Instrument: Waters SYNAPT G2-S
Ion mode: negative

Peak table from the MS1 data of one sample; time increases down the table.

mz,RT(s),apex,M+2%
143.998,682,1.2e2,-
239.033,682,1.2e2,-
257.043,685,2.1e2,-
533.357,685,2.1e2,-
527.287,685,1.8e2,-
238.935,685,1.7e2,-
327.212,685,1.7e2,-
173.038,685,1.3e2,-
146.995,688,2.2e2,-
613.352,688,2.0e2,-
323.118,688,1.9e2,-
431.176,688,1.9e2,-
321.166,688,1.2e2,-
510.285,691,1.9e2,-
338.201,691,1.9e2,-
471.311,691,1.9e2,-
265.109,691,1.7e2,-
229.094,691,1.6e2,-
212.062,691,1.4e2,-
145.060,691,1.3e2,-
177.100,691,1.3e2,-
353.134,694,2.6e2,-
353.154,694,2.5e2,-
159.988,694,2.3e2,-
365.140,694,1.7e2,-
180.920,694,1.6e2,-
1017.564,699,2.7e2,-
395.248,699,2.2e2,-
329.190,699,1.8e2,-
185.089,699,1.6e2,-
176.967,699,1.5e2,-
951.598,699,1.2e2,-
385.185,702,2.1e2,-
152.045,705,2.3e2,-
209.100,705,2.1e2,-
86.998,705,1.8e2,-
161.902,705,1.6e2,-
409.175,705,1.3e2,-
291.074,705,1.2e2,-
165.029,708,2.1e2,-
